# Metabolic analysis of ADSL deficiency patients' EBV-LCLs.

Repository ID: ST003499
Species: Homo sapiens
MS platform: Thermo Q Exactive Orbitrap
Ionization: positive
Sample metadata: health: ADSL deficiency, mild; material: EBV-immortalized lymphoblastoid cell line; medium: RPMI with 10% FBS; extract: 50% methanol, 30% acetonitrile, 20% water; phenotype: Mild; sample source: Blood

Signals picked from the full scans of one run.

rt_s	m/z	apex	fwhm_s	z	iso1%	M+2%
155	98.071	5.2e5	6	-	-	-
155	252.159	5.2e5	5	-	-	-
155	187.144	4.7e5	4	-	-	-
155	237.123	4.2e5	4	-	-	-
155	482.405	4.2e5	55	-	-	-
155	112.087	4.1e5	82	-	-	-
155	438.298	3.9e5	5	-	-	-
155	96.044	3.9e5	5	-	-	-
155	198.113	3.9e5	7	-	-	-
155	216.159	3.9e5	6	-	-	-
155	232.118	3.7e5	9	-	-	-
155	198.149	3.7e5	5	-	-	-
155	280.165	3.6e5	9	-	-	-
155	257.149	3.4e5	48	-	-	-
155	302.305	3.3e5	5	-	-	-
155	131.118	3.0e5	6	-	-	-
155	110.071	2.9e5	6	-	-	-
155	452.395	2.8e5	33	-	-	-
155	200.128	2.8e5	6	-	-	-
155	226.144	2.8e5	6	-	-	-
155	371.326	2.7e5	5	-	-	-
155	156.138	2.6e5	9	-	-	-
155	107.060	2.4e5	9	-	-	-
155	168.102	2.3e5	5	-	-	-
155	290.161	2.2e5	20	-	-	-
155	225.123	2.2e5	7	-	-	-
155	245.150	2.1e5	9	-	-	-
155	248.164	2.1e5	5	-	-	-
155	148.087	2.0e5	14	-	-	-
155	216.123	2.0e5	11	-	-	-
155	248.150	2.0e5	9	-	-	-
155	296.150	2.0e5	11	-	-	-
155	158.154	2.0e5	156	-	-	-
155	155.118	1.9e5	9	-	-	-
155	272.186	1.9e5	10	-	-	-
155	246.134	1.8e5	10	-	-	-
155	288.253	1.8e5	15	-	-	-
155	244.118	1.7e5	14	-	-	-
155	508.376	1.7e5	5	-	-	-
155	149.071	1.7e5	9	-	-	-
155	540.447	1.6e5	24	-	-	-
155	183.113	1.5e5	5	-	-	-
155	226.107	1.5e5	9	-	-	-
155	209.092	1.4e5	15	-	-	-
155	256.155	1.4e5	6	-	-	-
155	214.107	1.2e5	10	-	-	-
155	270.170	7.3e4	11	-	-	-
156	146.060	8.6e5	5	-	-	-
156	164.082	7.8e5	5	-	-	-
156	164.092	7.5e5	4	-	-	-
156	192.069	7.4e5	5	-	-	-
156	174.055	7.2e5	5	-	-	-
156	228.123	7.1e5	6	-	-	-
156	456.126	6.7e5	4	-	-	-
156	86.060	6.1e5	55	-	-	-
156	140.071	5.6e5	5	-	-	-
156	82.053	5.5e5	418	-	-	-
156	209.102	5.2e5	4	-	-	-
156	158.081	4.9e5	14	-	-	-
156	97.040	4.8e5	41	-	-	-
156	184.133	4.6e5	6	-	-	-
156	206.140	4.6e5	5	-	-	-
156	173.092	4.5e5	6	-	-	-
156	147.076	4.1e5	4	-	-	-
156	153.091	3.8e5	5	-	-	-
156	187.108	3.7e5	6	-	-	-
156	180.066	3.6e5	4	-	-	-
156	203.103	3.6e5	5	-	-	-
156	212.128	3.3e5	8	-	-	-
156	152.107	3.3e5	6	-	-	-
156	142.086	3.3e5	18	-	-	-
156	356.218	3.3e5	8	-	-	-
156	102.068	3.2e5	5	-	-	-
156	314.181	3.2e5	6	-	-	-
156	342.202	3.0e5	9	-	-	-
156	145.097	2.9e5	112	-	-	-
156	159.113	2.9e5	5	-	-	-
156	259.129	2.8e5	5	-	-	-
156	154.086	2.8e5	6	-	-	-
156	138.055	2.7e5	9	-	-	-
156	184.097	2.6e5	10	-	-	-
156	185.092	2.1e5	89	-	-	-
156	166.086	2.0e5	13	-	-	-
156	230.175	1.9e5	5	-	-	-
156	80.049	1.9e5	30	-	-	-
156	242.139	1.8e5	7	-	-	-
156	112.076	1.8e5	15	-	-	-
156	302.148	1.6e5	9	-	-	-
156	258.170	1.6e5	13	-	-	-
156	153.066	1.6e5	16	-	-	-
156	182.081	1.6e5	8	-	-	-
156	140.107	1.6e5	6	-	-	-
156	131.082	1.6e5	6	-	-	-
156	264.144	1.4e5	9	-	-	-
156	224.186	1.2e5	20	-	-	-
156	336.180	7.5e4	16	-	-	-
157	326.378	9.3e5	7	1	33	-
157	156.102	8.0e5	9	-	-	-
157	174.112	6.2e5	9	-	-	-
157	140.082	3.1e5	10	-	-	-
